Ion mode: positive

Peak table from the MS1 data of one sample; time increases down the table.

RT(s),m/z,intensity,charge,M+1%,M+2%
459,108.513,1.6e1,-,-,-
459,102.005,9.1e0,-,-,-
459,100.662,5.1e0,-,-,-
459,151.076,3.5e0,-,-,-
460,116.968,1.7e1,-,-,-
460,144.963,1.7e1,-,-,-
460,258.891,1.4e1,-,-,-
460,146.955,7.7e0,-,-,-
461,119.960,1.8e1,-,-,-
461,297.861,9.3e0,-,-,-
462,118.960,1.1e1,-,-,-
463,100.962,2.9e1,-,-,-
463,146.959,1.4e1,-,-,-
463,153.125,1.3e1,-,-,-
463,301.849,1.3e1,-,-,-
464,130.968,2.6e1,-,-,-
464,297.085,1.5e1,-,-,-
464,101.071,1.3e1,-,-,-
465,181.925,2.9e1,-,-,-
465,184.925,2.7e1,-,-,-
465,159.961,1.6e1,-,-,-
465,236.936,8.1e0,-,-,-
466,185.985,2.1e1,-,-,-
466,391.289,8.1e0,-,-,-
466,100.381,8.1e0,-,-,-
466,149.024,7.1e0,-,-,-
467,284.910,8.1e0,-,-,-
468,149.991,6.1e0,-,-,-
468,100.638,4.8e0,-,-,-
471,110.974,1.7e1,-,-,-
471,128.035,8.1e0,-,-,-
472,109.513,9.1e0,-,-,-
472,266.892,6.1e0,-,-,-
473,185.919,2.5e1,-,-,-
473,128.950,2.3e1,-,-,-
473,153.960,2.1e1,-,-,-
474,183.925,1.7e1,-,-,-
474,245.882,1.4e1,-,-,-
474,246.879,7.1e0,-,-,-
475,241.880,2.6e1,-,-,-
475,211.427,1.2e1,-,-,-
475,250.863,1.1e1,-,-,-
475,161.966,6.8e0,-,-,-
476,317.047,6.3e0,-,-,-
478,116.970,1.5e1,-,-,-
478,155.001,1.4e1,-,-,-
479,119.959,2.2e1,-,-,-
479,153.130,1.4e1,-,-,-
480,155.005,1.5e1,-,-,-
480,117.933,1.4e1,-,-,-
480,308.887,8.1e0,-,-,-
481,182.965,3.1e1,-,-,-
482,142.988,2.5e1,-,-,-
482,114.952,2.2e1,-,-,-
482,102.009,8.1e0,-,-,-
483,178.988,2.9e1,-,-,-
483,243.881,2.9e1,-,-,-
483,159.966,1.8e1,-,-,-
483,147.932,1.6e1,-,-,-
483,433.097,1.4e1,-,-,-
483,449.121,5.1e0,-,-,-
484,482.237,1.8e1,-,-,-
484,189.925,1.7e1,-,-,-
484,298.862,1.5e1,-,-,-
484,106.907,8.7e0,-,-,-
485,101.066,1.5e1,-,-,-
485,313.898,1.5e1,-,-,-
485,113.013,1.2e1,-,-,-
485,100.319,8.1e0,-,-,-
485,246.866,5.1e0,-,-,-
486,128.950,3.0e1,-,-,-
486,183.927,1.4e1,-,-,-
486,161.967,9.1e0,-,-,-
488,124.956,1.9e1,-,-,-
488,111.971,1.0e1,-,-,-
489,133.929,1.4e1,-,-,-
489,155.969,9.0e0,-,-,-
490,267.893,1.8e1,-,-,-
490,100.382,7.1e0,-,-,-
490,408.771,7.1e0,-,-,-
491,391.285,1.7e1,-,-,-
491,149.024,1.5e1,-,-,-
491,155.007,1.3e1,-,-,-
491,112.515,8.1e0,-,-,-
492,128.954,2.6e1,-,-,-
492,293.880,1.8e1,-,-,-
492,245.884,1.3e1,-,-,-
492,102.126,5.1e0,-,-,-
493,118.960,1.2e1,-,-,-
493,101.069,9.1e0,-,-,-
493,444.777,5.5e0,-,-,-
494,108.960,2.5e1,-,-,-
494,109.969,1.6e1,-,-,-
494,101.072,1.0e1,-,-,-
494,131.969,6.1e0,-,-,-
495,109.965,1.7e1,-,-,-
496,185.985,2.1e1,-,-,-
497,178.993,2.7e1,-,-,-
497,159.967,2.2e1,-,-,-
497,108.905,7.1e0,-,-,-
